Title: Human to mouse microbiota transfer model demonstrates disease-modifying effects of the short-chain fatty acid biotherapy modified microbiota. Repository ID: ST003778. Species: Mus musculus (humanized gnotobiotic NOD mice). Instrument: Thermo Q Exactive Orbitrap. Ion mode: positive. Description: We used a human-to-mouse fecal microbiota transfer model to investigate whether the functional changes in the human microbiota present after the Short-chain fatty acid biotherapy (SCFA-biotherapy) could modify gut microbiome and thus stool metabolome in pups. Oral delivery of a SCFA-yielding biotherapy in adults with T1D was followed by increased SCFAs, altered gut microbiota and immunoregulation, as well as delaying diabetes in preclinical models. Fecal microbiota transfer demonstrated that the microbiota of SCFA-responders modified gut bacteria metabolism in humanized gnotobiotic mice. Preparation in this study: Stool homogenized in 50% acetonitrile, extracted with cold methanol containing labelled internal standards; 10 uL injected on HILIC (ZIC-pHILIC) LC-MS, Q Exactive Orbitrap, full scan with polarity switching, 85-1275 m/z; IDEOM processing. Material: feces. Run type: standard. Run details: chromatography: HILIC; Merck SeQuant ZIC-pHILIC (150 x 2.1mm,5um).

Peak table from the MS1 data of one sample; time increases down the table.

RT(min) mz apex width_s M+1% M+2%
12.58 226.9051 2.6e5 52 - -
12.58 158.0816 1.3e5 46 - -
12.58 208.9390 1.2e5 15 - -
12.60 276.0849 6.4e5 9 - -
12.60 243.0481 5.0e5 13 - -
12.60 212.0679 3.3e5 39 - -
12.60 124.0760 1.6e5 6 - -
12.60 340.2039 1.5e5 9 - -
12.60 343.1545 1.4e5 22 - -
12.60 702.4965 1.4e5 36 - -
12.60 100.1094 1.3e5 8 - -
12.60 153.0186 9.5e4 10 - -
12.61 185.0449 2.4e5 12 - -
12.61 87.0442 2.3e5 6 - -
12.61 212.1750 1.6e5 11 - -
12.63 221.0661 5.7e5 13 - -
12.63 157.0499 3.2e5 13 - -
12.63 106.9717 2.5e5 17 - -
12.63 302.5654 2.3e5 7 - -
12.63 654.8295 2.1e5 15 - -
12.63 212.0333 1.9e5 23 - -
12.63 213.1231 1.8e5 12 - -
12.63 144.0659 1.6e5 27 - -
12.65 238.0928 6.9e5 14 - -
12.65 171.1021 1.5e5 32 - -
12.65 114.0866 1.5e5 9 - -
12.66 114.0465 4.6e5 8 - -
12.66 114.0692 4.2e5 9 - -
12.66 203.0551 3.1e5 15 - -
12.66 424.8652 2.9e5 108 - -
12.66 114.0397 2.7e5 11 - -
12.66 212.0557 2.6e5 7 - -
12.66 193.0962 2.0e5 5 - -
12.66 121.0650 2.0e5 8 - -
12.66 171.1861 1.4e5 11 - -
12.66 317.1734 1.2e5 34 - -
12.66 171.1205 1.1e5 17 - -
12.68 343.3064 2.4e5 8 - -
12.68 198.0121 1.2e5 8 - -
12.69 209.1653 1.8e5 22 - -
